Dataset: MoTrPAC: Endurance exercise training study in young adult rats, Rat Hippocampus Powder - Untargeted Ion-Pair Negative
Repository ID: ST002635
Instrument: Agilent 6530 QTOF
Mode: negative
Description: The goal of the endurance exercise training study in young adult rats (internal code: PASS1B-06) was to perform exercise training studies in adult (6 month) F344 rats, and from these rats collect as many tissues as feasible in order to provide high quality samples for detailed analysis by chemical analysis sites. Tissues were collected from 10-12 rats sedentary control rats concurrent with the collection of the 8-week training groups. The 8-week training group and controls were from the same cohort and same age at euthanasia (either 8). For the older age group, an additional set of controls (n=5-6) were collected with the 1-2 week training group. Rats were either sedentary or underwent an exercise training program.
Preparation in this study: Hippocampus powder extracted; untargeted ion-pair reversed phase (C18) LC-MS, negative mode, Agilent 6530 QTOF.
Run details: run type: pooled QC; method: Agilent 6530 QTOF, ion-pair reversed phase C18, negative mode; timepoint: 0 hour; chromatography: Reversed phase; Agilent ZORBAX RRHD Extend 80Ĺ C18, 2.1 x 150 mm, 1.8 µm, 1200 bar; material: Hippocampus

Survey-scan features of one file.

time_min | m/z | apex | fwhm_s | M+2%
15.47 | 821.434 | 1.5e3 | 6 | -
15.47 | 930.582 | 1.5e3 | 6 | -
15.47 | 439.276 | 1.3e3 | 4 | -
15.47 | 576.217 | 1.3e3 | 5 | -
15.47 | 963.518 | 1.2e3 | 37 | -
15.47 | 573.242 | 1.0e3 | 5 | -
15.47 | 509.147 | 9.9e2 | 5 | -
15.48 | 984.152 | 4.2e3 | 5 | 17
15.48 | 494.214 | 3.3e3 | 6 | -
15.48 | 497.189 | 1.9e3 | 5 | -
15.48 | 494.330 | 1.5e3 | 12 | -
15.48 | 608.322 | 1.3e3 | 10 | -
15.48 | 1120.669 | 1.2e3 | 9 | -
15.48 | 1094.657 | 9.6e2 | 11 | -
15.50 | 769.276 | 3.1e3 | 6 | -
15.50 | 681.324 | 3.1e3 | 4 | -
15.50 | 854.254 | 2.6e3 | 6 | -
15.50 | 725.324 | 2.2e3 | 8 | -
15.50 | 939.232 | 1.8e3 | 7 | -
15.50 | 1109.186 | 1.6e3 | 5 | -
15.50 | 1024.211 | 1.4e3 | 8 | -
15.50 | 842.484 | 1.2e3 | 13 | -
15.50 | 1194.166 | 1.2e3 | 7 | -
15.52 | 518.288 | 1.8e3 | 7 | -
15.52 | 681.371 | 1.8e3 | 12 | -
15.52 | 912.487 | 1.2e3 | 34 | -
15.52 | 708.399 | 1.1e3 | 17 | -
15.53 | 521.262 | 3.9e3 | 7 | -
15.53 | 743.447 | 2.2e3 | 8 | -
15.53 | 691.216 | 2.0e3 | 7 | -
15.53 | 738.429 | 1.6e3 | 5 | -
15.53 | 707.390 | 1.4e3 | 15 | -
15.53 | 946.148 | 1.4e3 | 7 | -
15.53 | 861.169 | 1.2e3 | 6 | -
15.53 | 1116.104 | 1.1e3 | 4 | -
15.53 | 654.363 | 1.1e3 | 12 | -
15.55 | 485.144 | 3.8e3 | 7 | 45
15.55 | 555.193 | 3.2e3 | 7 | -
15.55 | 909.560 | 2.8e3 | 7 | -
15.55 | 762.505 | 2.4e3 | 4 | -
15.55 | 606.239 | 2.3e3 | 7 | -
15.55 | 447.307 | 2.0e3 | 6 | -
15.55 | 634.220 | 1.7e3 | 7 | -
15.55 | 640.168 | 1.7e3 | 6 | -
15.55 | 925.540 | 1.6e3 | 5 | -
15.55 | 776.194 | 1.5e3 | 6 | -
15.55 | 880.568 | 1.3e3 | 5 | -
15.55 | 592.363 | 1.2e3 | 11 | -
15.55 | 906.582 | 1.2e3 | 6 | -
15.55 | 725.393 | 1.1e3 | 7 | -
15.55 | 698.389 | 1.0e3 | 10 | -
15.57 | 552.218 | 4.4e3 | 7 | -
15.57 | 799.413 | 3.9e3 | 5 | -
15.57 | 549.242 | 3.8e3 | 6 | -
15.57 | 558.262 | 3.5e3 | 7 | -
15.57 | 558.167 | 3.5e3 | 6 | -
15.57 | 796.437 | 3.2e3 | 6 | -
15.57 | 1037.679 | 2.4e3 | 5 | -
15.57 | 1040.657 | 2.4e3 | 5 | -
15.57 | 883.542 | 2.3e3 | 7 | -
15.57 | 793.461 | 1.7e3 | 4 | -
15.57 | 881.414 | 1.6e3 | 4 | -
15.57 | 726.395 | 1.5e3 | 7 | -
15.57 | 643.143 | 1.4e3 | 7 | -
15.57 | 782.569 | 1.2e3 | 9 | -
15.57 | 736.409 | 1.2e3 | 12 | -
15.58 | 609.280 | 3.9e3 | 7 | -
15.58 | 546.287 | 2.8e3 | 6 | -
15.58 | 716.238 | 2.5e3 | 6 | -
15.58 | 130.945 | 1.8e3 | 22 | -
15.58 | 637.195 | 1.7e3 | 6 | -
15.58 | 971.864 | 1.6e3 | 8 | -
15.58 | 801.215 | 1.5e3 | 8 | -
15.58 | 886.198 | 1.3e3 | 5 | -
15.58 | 868.564 | 1.3e3 | 15 | -
15.58 | 538.350 | 1.2e3 | 15 | -
15.58 | 643.238 | 9.6e2 | 5 | -
15.60 | 390.268 | 3.1e3 | 6 | -
15.60 | 541.326 | 2.1e3 | 12 | -
15.60 | 609.349 | 1.5e3 | 10 | -
15.60 | 650.365 | 1.2e3 | 18 | -
15.60 | 682.394 | 1.1e3 | 11 | -
15.60 | 390.308 | 9.4e2 | 8 | -
15.62 | 511.304 | 4.3e3 | 7 | -
15.62 | 873.501 | 1.8e3 | 6 | 35
15.62 | 495.299 | 1.7e3 | 9 | -
15.62 | 812.584 | 1.5e3 | 7 | -
15.62 | 983.646 | 1.4e3 | 7 | -
15.62 | 618.301 | 1.1e3 | 27 | -
15.62 | 930.505 | 1.0e3 | 27 | -
15.63 | 629.281 | 2.5e3 | 7 | -
15.63 | 931.675 | 2.0e3 | 3 | -
15.63 | 870.530 | 1.3e3 | 5 | -
15.63 | 576.373 | 1.2e3 | 9 | -
15.63 | 610.361 | 1.0e3 | 7 | -
15.65 | 925.604 | 3.8e3 | 5 | -
15.65 | 764.522 | 3.8e3 | 5 | -
15.65 | 1142.120 | 3.6e3 | 9 | -
15.65 | 690.431 | 3.4e3 | 6 | -
15.65 | 687.458 | 3.0e3 | 6 | -
15.65 | 800.577 | 2.8e3 | 11 | -
15.65 | 947.582 | 2.6e3 | 6 | -
15.65 | 626.306 | 2.5e3 | 6 | -
15.65 | 1117.542 | 2.5e3 | 6 | -
15.65 | 774.564 | 2.5e3 | 5 | -
15.65 | 1032.566 | 2.5e3 | 5 | -
15.65 | 907.678 | 2.3e3 | 4 | -
15.65 | 528.217 | 2.3e3 | 8 | -
15.65 | 595.321 | 1.5e3 | 6 | -
15.65 | 849.501 | 1.4e3 | 4 | -
15.65 | 748.438 | 1.3e3 | 7 | -
15.65 | 811.596 | 1.2e3 | 15 | -
15.65 | 610.220 | 1.2e3 | 5 | -
15.65 | 884.682 | 1.2e3 | 4 | -
15.65 | 772.436 | 1.2e3 | 9 | -
15.65 | 402.297 | 1.1e3 | 9 | -
15.65 | 769.459 | 1.1e3 | 7 | -
15.65 | 739.417 | 9.9e2 | 12 | -
15.65 | 911.248 | 9.8e2 | 13 | -
15.67 | 443.240 | 4.4e3 | 8 | -
15.67 | 666.431 | 3.5e3 | 5 | -
15.67 | 663.457 | 2.9e3 | 5 | -
15.67 | 525.242 | 2.6e3 | 7 | -
15.67 | 957.635 | 1.6e3 | 6 | -
15.67 | 241.216 | 1.4e3 | 5 | -
15.67 | 461.144 | 1.3e3 | 7 | -
15.67 | 543.438 | 1.3e3 | 4 | -
15.67 | 826.272 | 1.2e3 | 11 | -
15.67 | 947.864 | 1.2e3 | 7 | -
15.67 | 932.523 | 1.1e3 | 19 | -
15.67 | 613.193 | 1.1e3 | 6 | -
15.67 | 676.386 | 1.0e3 | 9 | -
15.67 | 858.486 | 1.0e3 | 24 | -
15.67 | 826.481 | 9.5e2 | 14 | -
15.68 | 389.300 | 4.1e3 | 5 | -
15.68 | 568.358 | 3.7e3 | 10 | -
15.68 | 567.343 | 3.6e3 | 10 | -
15.68 | 449.188 | 3.0e3 | 8 | -
15.68 | 609.520 | 2.5e3 | 5 | -
15.68 | 634.339 | 2.4e3 | 11 | -
15.68 | 531.192 | 1.9e3 | 10 | -
15.68 | 905.512 | 1.3e3 | 16 | -
15.68 | 711.285 | 1.3e3 | 13 | -
15.68 | 438.300 | 1.1e3 | 6 | -
15.68 | 784.583 | 1.1e3 | 5 | -
15.68 | 940.523 | 9.8e2 | 29 | -
15.68 | 607.248 | 9.4e2 | 12 | -
15.70 | 998.167 | 3.1e3 | 6 | -
15.70 | 564.367 | 2.8e3 | 9 | -
15.72 | 626.348 | 2.5e3 | 4 | -
15.72 | 965.533 | 1.2e3 | 34 | -
15.72 | 921.509 | 1.1e3 | 24 | -
15.73 | 411.254 | 1.8e3 | 5 | -
15.73 | 621.338 | 1.4e3 | 7 | -
15.73 | 939.520 | 1.2e3 | 34 | -
15.75 | 480.309 | 3.3e3 | 7 | -
15.75 | 540.365 | 2.4e3 | 9 | -
15.75 | 414.227 | 2.0e3 | 5 | -
15.75 | 627.431 | 2.0e3 | 5 | -
15.75 | 650.264 | 9.7e2 | 6 | -
15.75 | 806.620 | 9.5e2 | 38 | -
15.77 | 952.402 | 3.2e3 | 5 | -
15.77 | 805.440 | 2.9e3 | 6 | 42
15.77 | 664.383 | 1.6e3 | 9 | -
15.77 | 844.495 | 1.2e3 | 21 | -
15.77 | 974.387 | 1.0e3 | 7 | -
15.77 | 924.516 | 1.0e3 | 14 | -
15.77 | 802.599 | 9.7e2 | 7 | -
15.78 | 755.307 | 3.5e3 | 9 | -
15.78 | 947.518 | 1.5e3 | 33 | -
15.78 | 736.054 | 9.8e2 | 19 | -
15.78 | 757.427 | 9.5e2 | 7 | -
15.80 | 415.307 | 3.3e3 | 5 | -
15.80 | 464.312 | 2.9e3 | 5 | -
15.80 | 267.233 | 1.3e3 | 9 | -
15.80 | 771.448 | 1.3e3 | 9 | -
15.80 | 798.275 | 1.2e3 | 9 | -
15.82 | 389.305 | 4.4e3 | 11 | -
15.82 | 465.318 | 1.7e3 | 4 | -
15.82 | 883.252 | 1.2e3 | 8 | -
15.82 | 666.401 | 9.7e2 | 7 | -
15.82 | 869.564 | 9.6e2 | 18 | -
15.83 | 923.527 | 1.6e3 | 24 | -
15.83 | 842.489 | 1.1e3 | 14 | -
15.83 | 828.495 | 1.0e3 | 16 | -
15.83 | 1054.350 | 9.5e2 | 9 | -
15.85 | 596.357 | 2.9e3 | 11 | -
15.85 | 1032.367 | 2.0e3 | 7 | -
15.85 | 1122.995 | 1.3e3 | 14 | -
15.85 | 728.643 | 1.0e3 | 13 | -
15.87 | 1166.696 | 4.6e3 | 19 | -
15.87 | 611.370 | 2.3e3 | 9 | -
15.87 | 610.373 | 2.2e3 | 10 | -
15.87 | 718.419 | 9.5e2 | 14 | -
15.88 | 569.357 | 4.5e3 | 9 | 29
15.88 | 566.382 | 2.5e3 | 9 | -
15.88 | 907.529 | 2.3e3 | 13 | -
15.88 | 701.399 | 2.1e3 | 10 | -
15.88 | 877.499 | 2.1e3 | 6 | -
15.88 | 800.394 | 1.6e3 | 6 | -
15.88 | 1038.018 | 1.3e3 | 18 | -
15.88 | 546.318 | 1.2e3 | 20 | -
15.88 | 824.292 | 1.2e3 | 7 | -
15.90 | 305.249 | 2.9e3 | 8 | -
15.90 | 486.876 | 2.0e3 | 21 | -
15.90 | 390.226 | 1.5e3 | 9 | -
15.90 | 306.252 | 1.5e3 | 4 | -
15.90 | 698.423 | 1.2e3 | 10 | -
15.90 | 896.492 | 1.1e3 | 27 | -
15.90 | 868.498 | 1.1e3 | 19 | -
15.90 | 929.512 | 1.0e3 | 33 | -
15.90 | 792.579 | 9.8e2 | 13 | -
15.90 | 902.534 | 9.5e2 | 8 | -
15.92 | 712.440 | 1.9e3 | 8 | -
15.92 | 387.253 | 1.9e3 | 5 | -
15.93 | 552.351 | 3.4e3 | 7 | -
15.93 | 1075.152 | 3.4e3 | 6 | -
15.93 | 1012.183 | 2.1e3 | 6 | -
15.93 | 898.507 | 1.4e3 | 17 | -
15.93 | 644.316 | 1.3e3 | 9 | -
15.93 | 494.330 | 1.1e3 | 8 | -
15.93 | 870.504 | 1.1e3 | 7 | -
15.93 | 729.291 | 1.0e3 | 4 | -
15.93 | 543.303 | 9.9e2 | 4 | -
15.95 | 990.175 | 4.1e3 | 6 | -
15.95 | 1160.128 | 3.7e3 | 5 | -
15.95 | 574.331 | 2.2e3 | 6 | -
15.95 | 961.624 | 1.4e3 | 4 | -
15.95 | 949.532 | 1.2e3 | 23 | -
15.95 | 983.607 | 1.1e3 | 4 | -
15.95 | 851.503 | 9.6e2 | 19 | -
15.95 | 499.363 | 9.4e2 | 10 | -
15.95 | 905.537 | 9.4e2 | 6 | -
15.97 | 562.356 | 2.7e3 | 7 | -
15.97 | 647.291 | 1.7e3 | 6 | -
15.97 | 644.323 | 1.4e3 | 6 | -
15.97 | 732.267 | 1.1e3 | 6 | -
15.98 | 1088.651 | 3.1e3 | 5 | -
15.98 | 1096.219 | 2.9e3 | 14 | -
15.98 | 1173.627 | 2.0e3 | 5 | 25
15.98 | 283.264 | 1.4e3 | 13 | -
15.98 | 848.544 | 1.1e3 | 15 | -
15.98 | 568.315 | 9.7e2 | 35 | -
15.98 | 984.996 | 9.5e2 | 35 | -
16.00 | 1105.738 | 2.8e3 | 6 | -
16.00 | 508.340 | 2.6e3 | 11 | -
16.00 | 568.363 | 2.4e3 | 10 | -
16.00 | 749.359 | 2.1e3 | 11 | -
16.00 | 746.383 | 1.5e3 | 11 | -
16.00 | 437.269 | 1.0e3 | 8 | -
16.00 | 1018.614 | 9.6e2 | 7 | -
16.02 | 752.332 | 2.7e3 | 11 | -
16.02 | 923.865 | 1.6e3 | 8 | 39
16.02 | 611.526 | 1.5e3 | 4 | -
16.02 | 1191.722 | 1.2e3 | 6 | -
16.02 | 971.612 | 1.2e3 | 8 | -
16.02 | 789.441 | 1.2e3 | 6 | -
16.02 | 834.529 | 1.1e3 | 16 | -
16.03 | 945.575 | 3.7e3 | 5 | 20
16.03 | 501.243 | 3.5e3 | 7 | -
16.03 | 507.191 | 2.3e3 | 9 | -
16.03 | 506.325 | 2.3e3 | 8 | -
16.03 | 837.310 | 2.3e3 | 11 | -
16.03 | 589.195 | 1.8e3 | 7 | -
16.03 | 1056.817 | 1.7e3 | 6 | -
16.03 | 592.168 | 1.6e3 | 7 | -
16.03 | 828.610 | 1.2e3 | 7 | -
16.03 | 834.335 | 1.1e3 | 11 | -
16.03 | 758.529 | 1.1e3 | 4 | -
16.03 | 922.286 | 1.1e3 | 12 | -
16.03 | 750.562 | 9.5e2 | 6 | -
16.03 | 1118.506 | 9.5e2 | 4 | -
16.05 | 504.217 | 4.6e3 | 7 | -
16.05 | 425.188 | 4.1e3 | 7 | -
16.05 | 700.434 | 2.3e3 | 7 | -
16.05 | 697.461 | 2.2e3 | 5 | -
16.05 | 948.551 | 2.2e3 | 7 | -
16.05 | 143.991 | 1.9e3 | 9 | -
16.05 | 893.681 | 1.6e3 | 5 | -
16.05 | 586.530 | 1.5e3 | 8 | -
16.05 | 1097.219 | 1.4e3 | 12 | -
16.05 | 583.241 | 1.3e3 | 12 | -
16.05 | 1030.555 | 1.3e3 | 6 | -
16.05 | 510.166 | 1.3e3 | 8 | -
16.05 | 942.601 | 1.3e3 | 7 | -
16.05 | 593.463 | 1.3e3 | 5 | -
16.05 | 703.410 | 1.2e3 | 7 | -
16.05 | 883.562 | 9.6e2 | 7 | -
16.07 | 811.676 | 4.3e3 | 6 | -
16.07 | 586.222 | 2.5e3 | 6 | -
16.07 | 437.145 | 2.3e3 | 7 | -
16.07 | 1051.518 | 1.2e3 | 15 | -
16.07 | 782.441 | 1.1e3 | 6 | -
16.07 | 931.612 | 9.9e2 | 5 | -
16.07 | 674.174 | 9.8e2 | 5 | -
16.10 | 696.346 | 1.6e3 | 7 | -
16.10 | 930.562 | 1.2e3 | 15 | -
16.10 | 502.244 | 9.5e2 | 7 | -
16.12 | 312.172 | 1.3e3 | 6 | -
16.13 | 644.448 | 2.4e3 | 5 | -
16.13 | 866.301 | 1.6e3 | 6 | -
16.13 | 951.280 | 1.3e3 | 7 | -
16.13 | 843.568 | 1.3e3 | 5 | -
16.13 | 781.325 | 1.1e3 | 9 | -
16.15 | 641.473 | 2.1e3 | 6 | -
16.15 | 854.626 | 1.5e3 | 7 | -
16.15 | 887.609 | 1.4e3 | 7 | -
16.15 | 971.594 | 1.2e3 | 5 | -
16.17 | 611.544 | 3.2e3 | 9 | -
16.17 | 413.268 | 2.9e3 | 8 | -
16.17 | 889.587 | 2.7e3 | 8 | 23
16.17 | 463.161 | 2.4e3 | 9 | -
16.17 | 612.235 | 2.1e3 | 8 | -
16.17 | 720.482 | 1.5e3 | 6 | -
16.17 | 950.883 | 1.4e3 | 10 | -
16.17 | 669.457 | 1.2e3 | 11 | -
16.17 | 831.633 | 9.9e2 | 5 | -
16.17 | 726.452 | 9.5e2 | 7 | -
16.18 | 416.242 | 3.7e3 | 8 | -
16.18 | 618.184 | 1.8e3 | 7 | -
16.18 | 615.211 | 1.7e3 | 9 | -
16.18 | 755.444 | 1.6e3 | 6 | -
16.18 | 749.492 | 1.5e3 | 6 | -
16.18 | 717.505 | 1.3e3 | 5 | -
16.18 | 645.494 | 1.2e3 | 6 | -
16.18 | 429.210 | 1.1e3 | 6 | -
16.18 | 939.740 | 1.0e3 | 4 | -
16.18 | 423.259 | 1.0e3 | 11 | -
16.20 | 530.234 | 3.8e3 | 10 | -
16.20 | 527.258 | 3.1e3 | 9 | -
16.20 | 533.208 | 3.0e3 | 9 | -
16.20 | 752.467 | 2.6e3 | 7 | 29
16.20 | 971.727 | 1.7e3 | 5 | -
16.20 | 732.454 | 1.2e3 | 12 | -
16.20 | 902.546 | 9.5e2 | 11 | -
16.20 | 609.262 | 9.4e2 | 11 | -
16.22 | 536.182 | 1.9e3 | 8 | -
16.22 | 949.880 | 1.7e3 | 8 | -
16.22 | 465.158 | 1.2e3 | 8 | -
16.22 | 837.447 | 1.2e3 | 4 | -
16.22 | 648.468 | 1.2e3 | 8 | -
16.23 | 1026.198 | 1.9e3 | 6 | -
16.23 | 761.416 | 1.4e3 | 8 | -
16.23 | 612.547 | 1.4e3 | 10 | -
16.25 | 868.555 | 2.0e3 | 7 | -
16.27 | 804.225 | 4.3e3 | 7 | -
16.27 | 1059.156 | 2.2e3 | 9 | -
16.27 | 1144.134 | 1.9e3 | 7 | -
16.27 | 494.328 | 1.7e3 | 16 | -
16.27 | 578.350 | 1.4e3 | 7 | -
16.28 | 634.270 | 4.0e3 | 7 | -
16.28 | 719.248 | 3.9e3 | 8 | -
16.28 | 546.318 | 2.4e3 | 7 | -
16.28 | 933.542 | 1.6e3 | 58 | -
16.28 | 435.289 | 1.5e3 | 6 | -
16.30 | 889.202 | 2.8e3 | 8 | -
16.30 | 401.899 | 2.6e3 | 64 | -
16.30 | 974.180 | 2.4e3 | 7 | -
16.30 | 967.546 | 9.6e2 | 10 | -
16.30 | 631.298 | 9.4e2 | 8 | -
16.32 | 418.300 | 1.3e3 | 6 | -
16.32 | 847.514 | 9.8e2 | 9 | -
16.33 | 566.383 | 1.2e3 | 7 | -
16.33 | 1060.159 | 9.4e2 | 10 | -
16.35 | 569.358 | 1.3e3 | 13 | -
16.35 | 908.535 | 1.2e3 | 29 | -
16.35 | 934.546 | 1.0e3 | 17 | -
16.37 | 444.316 | 2.6e3 | 6 | -
16.37 | 854.516 | 1.2e3 | 13 | -
16.38 | 571.854 | 3.2e3 | 53 | -
16.38 | 931.529 | 1.5e3 | 59 | -
16.38 | 443.249 | 1.0e3 | 10 | -
16.38 | 1039.234 | 9.4e2 | 11 | -
16.40 | 826.490 | 1.5e3 | 13 | -
16.40 | 389.268 | 1.5e3 | 8 | -
16.40 | 390.311 | 1.1e3 | 24 | -
16.42 | 307.264 | 4.0e3 | 8 | -
16.42 | 486.876 | 2.3e3 | 21 | -
16.42 | 889.522 | 2.0e3 | 13 | -
16.42 | 445.368 | 1.6e3 | 9 | -
16.42 | 491.328 | 1.5e3 | 11 | -
16.42 | 1060.500 | 1.0e3 | 7 | -
16.42 | 915.530 | 9.7e2 | 22 | -
16.42 | 899.516 | 9.7e2 | 11 | -
16.43 | 392.242 | 1.9e3 | 7 | -
16.43 | 1049.012 | 1.7e3 | 9 | -
16.43 | 599.367 | 1.6e3 | 12 | -
16.43 | 604.366 | 1.3e3 | 8 | -
16.43 | 506.244 | 1.2e3 | 8 | -
16.43 | 474.247 | 1.0e3 | 5 | -
16.43 | 495.299 | 9.5e2 | 47 | -
16.45 | 389.266 | 1.9e3 | 10 | -
16.45 | 810.494 | 1.2e3 | 48 | -
16.45 | 828.502 | 1.1e3 | 40 | -
16.45 | 767.526 | 9.4e2 | 8 | -
16.47 | 467.286 | 1.3e3 | 10 | -
16.47 | 545.283 | 1.1e3 | 40 | -
16.47 | 852.504 | 1.0e3 | 22 | -
16.48 | 651.077 | 1.0e3 | 29 | -
16.48 | 914.583 | 9.9e2 | 12 | -
